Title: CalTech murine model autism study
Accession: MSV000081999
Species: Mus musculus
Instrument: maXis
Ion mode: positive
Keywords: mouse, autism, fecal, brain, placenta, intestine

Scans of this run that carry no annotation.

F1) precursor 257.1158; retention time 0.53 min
mass/charge	98.9759	104.1074	109.0996	116.9887	126.0673	132.1004	132.9529	147.0514	150.9676	155.9740	156.9764	162.8872	163.9989	169.0208	173.9816	176.0231	187.1006	206.0379	210.9135	210.9362	221.0883	240.9387
Rel. Int.	1652	696	870	724	1681	10000	1102	928	1044	3362	1971	1014	956	870	3015	956	870	754	870	812	840	782

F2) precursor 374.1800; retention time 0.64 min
mass/charge	120.0792	123.0538	132.1009	136.0624	166.0854	167.0451	167.0882	210.0452	265.0483
Rel. Int.	6841	876	1022	652	10000	506	506	551	551

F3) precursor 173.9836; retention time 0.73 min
mass/charge	84.9590	102.0117	114.9482	128.0160	128.9855	130.0286	130.0872	131.9267	132.9581	140.9571	142.9536	147.0010	149.9424	150.9697	151.9720	153.9089	155.0049	155.0280	155.9727	156.9548	157.9708	173.9834
Rel. Int.	1833	1266	1659	1747	4629	568	2532	1092	10000	1398	4978	1266	1223	4324	1179	611	1266	1135	7510	742	1310	7163

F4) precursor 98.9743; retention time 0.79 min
mass/charge	98.9752	98.9977	99.0798
Rel. Int.	10000	361	530

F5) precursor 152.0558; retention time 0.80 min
mass/charge	110.0081	110.0334	121.9942	130.9633	132.0254	132.9553	135.0013	135.0284	136.0114	136.0337	142.9507	146.9945	152.0570
Rel. Int.	1094	1992	1328	1172	1211	1172	938	1953	1211	742	742	703	10000

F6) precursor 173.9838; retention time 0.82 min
mass/charge	84.0429	84.9594	100.9918	113.9400	127.0245	127.9968	129.0045	129.9933	131.9268	131.9727	132.9565	142.9550	146.9930	150.9679	155.1084	155.9420	155.9736	156.9574	157.0369	167.9706	173.9848
Rel. Int.	725	725	699	1010	958	518	648	596	725	829	3472	907	1917	2306	699	777	10000	440	674	544	6191

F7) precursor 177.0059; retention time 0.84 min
mass/charge	84.0393	98.9749	100.9691	116.9881	119.0492	128.0162	130.0475	132.9584	140.0224	141.9382	142.9524	145.0280	146.9454	149.0269	153.0125	158.9716	158.9944	159.9977	160.0445	160.0754	161.0790	177.0057
Rel. Int.	781	6553	911	1952	759	998	477	499	564	694	803	607	781	651	607	976	3276	564	521	10000	673	4058

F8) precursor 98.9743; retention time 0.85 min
mass/charge	80.9933	98.9750
Rel. Int.	427	10000

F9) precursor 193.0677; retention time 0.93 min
mass/charge	99.0037	104.9641	128.0154	131.9628	132.9565	132.9746	133.0839	135.0470	136.0604	137.0637	146.0206	146.0395	146.0624	150.0536	150.9635	152.9502	157.0134	168.9176	170.0645	173.9837	174.9695	193.0706
Rel. Int.	1478	1232	1133	1428	5371	1428	1478	3252	3743	2217	1379	1331	2561	1182	3596	1084	1331	1084	10000	1428	3252	2610

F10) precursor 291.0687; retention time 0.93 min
mass/charge	86.0970	132.9641	134.9643	136.0591	140.9894	147.0733	159.0266	160.0348	161.9834	186.1714	187.0255	189.0091	202.0036	203.0558	222.0343	226.1316	249.0388	252.9786	253.1509	269.0028	271.9942	291.0711
Rel. Int.	713	668	557	557	512	601	10000	601	668	1002	535	579	668	557	601	535	579	824	690	646	847	5767

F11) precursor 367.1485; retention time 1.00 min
mass/charge	130.0625	136.0614	137.0458	144.0828	158.0602	168.0773	183.0920	184.0748	190.9930	192.9951	229.0949	235.0053	236.0650	247.0980	263.1145	271.1013	294.1323	318.9732	332.1203	349.1516	365.1268	367.1494
Rel. Int.	1515	1628	1591	2424	2690	1212	3030	2008	1061	1326	1477	1855	1099	3333	1326	1970	2424	1174	1212	1136	1099	10000

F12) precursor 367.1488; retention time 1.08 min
mass/charge	127.0388	137.0458	144.0844	156.0810	171.1492	175.0797	180.0782	184.0793	192.9803	202.0710	222.0496	229.1042	230.0088	230.0800	235.0101	247.0475	247.1102	254.0836	304.1114	322.0173	350.0062	367.1514
Rel. Int.	1079	1841	1746	2222	1238	1174	1047	1206	2158	1047	1174	1301	984	6064	2825	1016	1428	1746	1270	1016	1238	10000

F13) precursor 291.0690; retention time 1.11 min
mass/charge	130.0479	137.0458	141.0048	147.0030	159.0263	160.0315	163.0858	188.9980	191.9675	192.9350	195.1088	200.0728	202.0910	207.0210	208.1590	210.0686	219.0350	229.0862	249.0445	271.2643	273.0565	291.0704
Rel. Int.	479	525	685	479	10000	731	594	479	662	685	845	571	502	1165	867	594	571	731	525	502	662	9360

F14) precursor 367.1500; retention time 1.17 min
mass/charge	98.0292	137.0453	154.0624	156.0811	184.0761	188.0679	202.0849	212.0739	219.1178	229.0923	230.0820	235.0170	236.9632	247.1085	253.0292	258.1142	262.0695	284.0963	306.0685	332.1117	350.1304	367.1484
Rel. Int.	789	1433	1237	1272	1488	1219	2043	950	878	1470	2097	2384	735	2581	842	1003	806	789	753	806	1451	10000

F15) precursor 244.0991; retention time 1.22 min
mass/charge	98.9744	116.9610	120.0591	120.0809	121.0815	127.0462	142.9536	149.0546	154.9215	158.9692	161.0069	164.9866	165.0200	166.0856	167.0894	172.9615	173.9819	176.9865	195.0110	196.9134	219.9911	226.1099
Rel. Int.	2007	1160	847	10000	2571	878	1348	753	1035	1411	1787	1411	753	8242	1223	909	1943	753	972	878	1097	1285

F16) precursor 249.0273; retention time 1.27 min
mass/charge	98.9595	98.9738	133.0318	141.0002	143.0027	145.0137	146.9983	153.0328	161.0093	172.0006	176.9874	177.0201	185.0791	189.0032	191.0214	204.0861	206.9830	207.0178	208.9760	230.0253	235.1092	247.1273
Rel. Int.	1200	1956	1111	1378	2932	1155	2888	1600	978	1245	1155	1022	1511	10000	1022	1067	2578	6357	1155	1022	1466	2045

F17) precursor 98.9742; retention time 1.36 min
mass/charge	98.9745
Rel. Int.	10000

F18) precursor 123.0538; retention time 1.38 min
mass/charge	96.0436	110.0225	123.0536
Rel. Int.	504	486	10000

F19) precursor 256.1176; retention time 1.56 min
mass/charge	81.0764	91.0356	98.9690	120.9916	124.9931	132.9534	142.9832	150.9663	155.9427	155.9737	156.1077	170.9961	171.9919	173.9840	182.9795	187.9955	191.9935	192.9833	196.9884	213.0434	239.0399	256.1164
Rel. Int.	659	989	769	842	842	1941	952	696	659	10000	806	916	1538	6958	732	1282	879	1245	2271	1758	1062	7910

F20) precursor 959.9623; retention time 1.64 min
mass/charge	184.9171	232.1525	276.9735	400.0242	420.0606	496.7657	564.6901	579.8809	701.9899	728.9310	743.5074	777.3596	777.5229	782.1328	788.3948	812.9336	818.9879	826.9792	842.6118	922.0186	957.9946	959.9745
Rel. Int.	1339	1100	1339	1436	1053	909	1292	957	957	1722	1005	1005	1100	1196	1053	957	1292	1244	1244	2057	2296	10000

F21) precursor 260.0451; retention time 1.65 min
mass/charge	98.9735	101.0541	116.9838	132.0945	136.9948	145.0471	147.0245	150.9681	158.0055	158.9947	176.0201	177.0047	182.9660	185.0697	195.0196	200.0193	204.0955	218.0311	218.9824	219.0171	237.0277	243.1378
Rel. Int.	6636	1194	1106	1327	1947	1549	1106	1062	1062	5576	2080	10000	1106	1062	1770	1239	1327	1593	1504	2700	1637	3762

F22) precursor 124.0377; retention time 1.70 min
mass/charge	78.0341	80.0499	124.0378
Rel. Int.	866	606	10000

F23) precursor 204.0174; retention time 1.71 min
mass/charge	98.9737	100.0368	102.9670	111.0086	112.9477	116.9844	132.9549	138.0621	139.9977	142.9498	143.9937	146.0258	158.0095	158.9713	158.9992	162.9740	163.0182	174.9569	177.0042	181.0329	191.9979	195.0105
Rel. Int.	5981	1187	2009	1187	1096	2649	4338	1050	1278	3699	1233	1416	1096	10000	1826	1598	1963	1187	4475	2556	1141	3105

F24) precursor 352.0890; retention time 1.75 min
mass/charge	97.0270	102.0521	112.0484	113.0533	130.0481	136.0484	145.0570	147.0748	166.0584	172.9465	182.9490	203.0409	210.0716	237.0733	240.9686	274.1165	292.9424	295.0089	329.0935	333.9247	334.3147	337.1123
Rel. Int.	4629	741	10000	952	873	714	767	767	714	767	741	793	873	820	714	873	741	926	767	873	952	979

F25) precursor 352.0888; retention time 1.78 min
mass/charge	97.0261	97.0635	112.0492	130.0459	147.0740	155.0493	172.9940	192.8797	210.9371	216.9801	219.0071	225.0399	227.0591	229.9831	233.0061	270.0332	278.0921	297.0505	306.0711	347.1894	349.8015	350.1909
Rel. Int.	3743	816	10000	782	1259	1088	1803	782	919	782	1055	816	952	782	1088	952	919	816	782	1021	1565	986

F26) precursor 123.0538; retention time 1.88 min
mass/charge	84.9779	110.9992	116.0783	123.0545
Rel. Int.	439	247	439	10000

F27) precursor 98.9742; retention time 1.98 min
mass/charge	74.9759	98.9736
Rel. Int.	531	10000

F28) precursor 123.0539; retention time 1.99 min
mass/charge	78.0278	123.0534
Rel. Int.	397	10000

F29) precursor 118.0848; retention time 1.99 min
mass/charge	98.9741	100.0605	118.0849
Rel. Int.	461	1277	10000

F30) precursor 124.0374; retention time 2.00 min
mass/charge	78.0349	84.9576	106.0285	124.0377
Rel. Int.	764	1274	828	10000

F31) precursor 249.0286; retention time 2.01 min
mass/charge	87.0988	98.9739	114.9434	134.9596	136.0616	137.0577	161.0031	162.9916	174.9743	176.9831	177.0179	177.9833	179.0254	180.9775	183.0189	184.1148	189.0043	206.0249	207.0169	208.0188	221.0546	225.0115
Rel. Int.	1106	1797	876	1060	2443	1198	1337	1152	784	922	1428	1060	1198	829	968	922	6958	1890	10000	922	968	1245

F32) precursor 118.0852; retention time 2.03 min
mass/charge	98.9736	103.9602	118.0838
Rel. Int.	2406	609	10000

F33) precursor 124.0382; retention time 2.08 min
mass/charge	78.0362	80.0479	81.0694	124.0361
Rel. Int.	1158	2500	1019	10000

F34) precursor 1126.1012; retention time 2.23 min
mass/charge	188.0696	189.0743	205.0325	205.0967	206.0981	922.0113	923.0162
Rel. Int.	5186	944	481	10000	1163	3452	525

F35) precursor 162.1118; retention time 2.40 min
mass/charge	98.9743	101.0072	101.9679	102.9692	115.0521	116.9715	118.9428	121.0136	123.0051	136.9473	143.0175	143.0877	144.9782	145.0025	154.9386	162.1129
Rel. Int.	3608	745	706	1255	1020	1177	1686	510	1372	1882	706	1059	4863	1765	1255	10000

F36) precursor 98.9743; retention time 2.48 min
mass/charge	98.9743
Rel. Int.	10000

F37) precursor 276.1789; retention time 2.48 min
mass/charge	115.0492	127.0759	142.0168	155.9725	156.9810	159.1198	173.9824	174.9674	174.9967	177.0055	189.0092	192.9787	195.0275	199.1031	207.0168	211.9746	212.9781	214.9262	215.9633	233.0628	243.0580	276.1797
Rel. Int.	1030	1069	1183	3054	2137	1069	1488	1565	1221	1755	1641	1107	1221	1221	1030	1107	1298	1030	1145	1107	1221	10000

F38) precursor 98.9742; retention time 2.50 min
mass/charge	80.0464	98.9729
Rel. Int.	454	10000

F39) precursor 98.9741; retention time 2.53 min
mass/charge	98.0621	98.9736
Rel. Int.	428	10000

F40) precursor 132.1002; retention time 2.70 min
mass/charge	86.0945	90.0540	90.9014	113.9384	117.0535	130.0679
Rel. Int.	10000	5237	7620	3333	5953	9287

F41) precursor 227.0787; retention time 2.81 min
mass/charge	91.0394	96.0048	98.9736	116.0699	131.9580	134.9588	140.0005	140.9966	145.0475	150.0656	157.9835	157.9999	166.0819	170.0040	181.0677	185.9825	186.0094	201.9924	204.0089	204.0796	209.0007	227.0797
Rel. Int.	1035	931	3208	724	690	828	2173	1000	828	759	862	724	862	690	1104	2103	586	931	724	552	931	10000

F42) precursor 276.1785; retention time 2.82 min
mass/charge	85.0279	86.0289	116.9844	133.9535	140.0016	142.9557	155.9734	156.0423	158.9904	171.0341	172.0036	173.9574	176.9894	177.0047	188.9837	189.0088	191.9683	195.0164	207.0147	216.9933	243.1368	248.0258
Rel. Int.	10000	3183	2090	2363	2728	2273	3999	2000	1909	2910	2090	2999	2637	3183	1909	2728	2454	3545	3545	2182	2363	1909

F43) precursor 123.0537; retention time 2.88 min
mass/charge	80.0485	123.0532
Rel. Int.	320	10000

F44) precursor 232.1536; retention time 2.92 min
mass/charge	85.0273	86.0834	86.0939	87.0982	128.9804	129.1013	133.9571	143.9908	144.9566	144.9890	169.9982	173.0776	173.9606	183.0721	191.9715	195.1141	198.8694	207.0134	216.0399	232.1546
Rel. Int.	4319	812	1071	649	584	617	519	682	812	682	1201	1136	844	649	1266	714	617	519	909	10000

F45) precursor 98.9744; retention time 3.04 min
mass/charge	78.9997	79.0183	80.9732	87.0032	98.9754
Rel. Int.	780	807	752	975	10000

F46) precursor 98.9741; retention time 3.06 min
mass/charge	77.9976	87.0027	96.0070	98.9731
Rel. Int.	1080	988	3271	10000

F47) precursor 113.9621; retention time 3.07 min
mass/charge	100.9432	113.9612
Rel. Int.	3187	10000

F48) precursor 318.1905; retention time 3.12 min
mass/charge	84.0437	87.0428	97.0622	115.0728	130.0472	132.0123	132.0941	158.0900	168.1148	189.1202	201.1242	203.1011	205.1377	207.1397	227.1463	234.0140	254.1107	301.0782	302.1223	306.1917	316.1973	318.1899
Rel. Int.	804	440	892	1168	490	528	540	628	440	678	678	1093	452	477	440	465	528	515	528	628	1030	10000

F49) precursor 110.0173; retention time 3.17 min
mass/charge	87.0030	98.0148	98.8580	98.9730	99.0111
Rel. Int.	10000	1974	1578	1053	9209

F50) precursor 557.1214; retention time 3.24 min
mass/charge	129.0015	140.0142	155.0876	164.9936	170.0338	177.0314	231.0383	234.0384	250.0341	252.0473	253.0447	282.0162	325.0393	335.0530	371.1022	388.0190	428.0765	429.0849	472.7890	482.0814	554.2841	557.1206
Rel. Int.	1066	1208	853	1019	853	853	1398	1825	2346	1848	877	1304	900	995	1256	948	3010	972	924	1777	995	10000

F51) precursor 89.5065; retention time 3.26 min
mass/charge	76.9998	77.9987	78.9969	86.0043	87.0034
Rel. Int.	511	3064	511	753	10000

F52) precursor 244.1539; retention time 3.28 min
mass/charge	81.0678	85.0262	90.0557	98.9581	114.0644	114.9552	132.0862	136.0762	140.1123	141.0207	142.0497	146.9921	147.0811	170.9711	177.9946	183.0262	184.0397	185.0780	201.0705	204.9533	220.9923	240.9393
Rel. Int.	2529	4618	2309	3298	2309	2309	2418	3078	3518	2967	2529	3187	3518	2858	2309	2309	3298	10000	3298	2529	2418	2418

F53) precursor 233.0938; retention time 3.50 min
mass/charge	76.0198	84.0426	104.0718	130.0470	130.0847	130.9757	131.0839	132.0102	144.0110	148.0580	159.0500	160.0414	163.0148	164.1050	174.9708	186.0282	189.0321	194.8920	209.0681	210.0414	216.0659	233.0947
Rel. Int.	1008	1089	1089	3064	5645	1129	1290	1049	2379	1976	1089	1129	1008	1693	1653	1613	1089	1290	2379	1331	2903	10000

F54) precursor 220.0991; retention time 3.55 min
mass/charge	86.0594	98.9750	100.0171	115.0729	116.9852	130.0654	143.0834	148.0452	155.0794	158.9984	159.0477	159.9994	162.9210	166.9833	174.0549	176.0720	177.1176	178.1158	178.9895	196.9508	218.0326	220.0989
Rel. Int.	874	2656	559	944	1783	2028	874	1538	1259	1154	839	1818	979	839	3811	2378	664	839	559	1119	909	10000

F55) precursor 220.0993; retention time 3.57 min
mass/charge	98.9743	100.9737	110.0307	116.9788	128.9431	131.0161	141.0512	148.0410	156.0705	159.0011	159.0927	159.9691	184.0201	186.9328	191.0134	195.0216	196.9882	199.9747	203.0911	205.1926	220.0981
Rel. Int.	2593	864	759	445	942	576	497	1021	681	654	916	550	471	550	942	497	497	602	471	759	10000

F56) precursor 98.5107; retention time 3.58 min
mass/charge	77.0001	77.9969	84.9461	86.0038	87.0010	90.9497
Rel. Int.	8724	10000	4470	6384	4470	6384

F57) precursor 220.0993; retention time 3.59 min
mass/charge	86.0940	94.0741	98.9733	101.0922	122.0670	123.0774	132.0787	134.9529	143.0837	148.0042	148.0395	154.9404	159.0053	160.0020	174.0531	174.1123	177.0000	178.9677	194.9444	202.0022	213.9788	220.1029
Rel. Int.	778	813	3853	742	459	813	1201	954	954	1378	2402	1096	1131	424	530	883	2014	707	848	742	1025	10000

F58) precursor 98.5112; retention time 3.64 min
mass/charge	82.9970	87.0027	96.0083
Rel. Int.	2468	10000	1558

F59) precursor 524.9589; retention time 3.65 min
mass/charge	86.0965	128.9845	129.1004	130.1024	167.1192	171.1135	175.1214	187.1420	188.1494	195.0789	203.1049	215.1370	223.1069	270.0514	303.2111	321.6912	327.2020	359.1888	448.4946	453.9130	454.2474	524.9596
Rel. Int.	459	254	1368	201	196	339	388	2417	227	392	241	455	259	223	325	223	267	196	205	468	321	10000

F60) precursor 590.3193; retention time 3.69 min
mass/charge	84.0806	86.1019	101.1028	104.0546	129.0996	147.0766	184.1095	187.0791	240.1380	272.1489	275.1691	302.1186	346.1804	497.2228	509.6077	515.5545	525.2800	569.5255	572.8973	585.8636	588.7893	590.3167
Rel. Int.	509	477	371	392	2142	647	509	371	530	392	424	392	456	467	679	403	371	403	541	414	424	10000

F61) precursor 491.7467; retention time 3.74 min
mass/charge	86.0949	129.1010	136.0617	148.0600	185.0927	186.0829	201.1198	213.1193	215.1324	237.1110	261.1587	379.0866	381.2235	385.6520	436.1922	472.2006	472.2383	480.2386	480.7560	488.2535	489.1148	489.2283
Rel. Int.	8623	2029	3479	1992	1414	1848	1594	10000	1594	1486	1558	1414	1631	1740	1486	1666	1449	2137	1775	1631	1812	1920

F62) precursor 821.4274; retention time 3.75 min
mass/charge	129.1026	169.1317	184.1058	215.1390	244.0947	307.1791	309.1580	341.1555	397.0193	424.9642	465.9016	495.0667	565.7837	649.6417	668.5307	671.0363	680.6664	733.3436	749.8077	781.3668	812.8728	818.2780
Rel. Int.	6950	5594	6780	10000	5931	6270	5761	5761	8302	6270	6101	5594	6780	6950	7629	5761	6780	6101	5761	9321	6270	5594

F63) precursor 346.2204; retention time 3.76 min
mass/charge	86.1006	101.0664	121.0830	136.0630	143.1031	149.0927	156.0772	161.9695	169.0536	201.1228	213.0662	214.0881	229.1177	233.1098	239.1771	240.1826	261.1462	310.2043	327.2000	340.1261	344.2087	346.2255
Rel. Int.	1010	728	704	2065	751	657	657	751	681	1831	704	704	1597	869	1127	751	845	728	1831	681	2042	10000
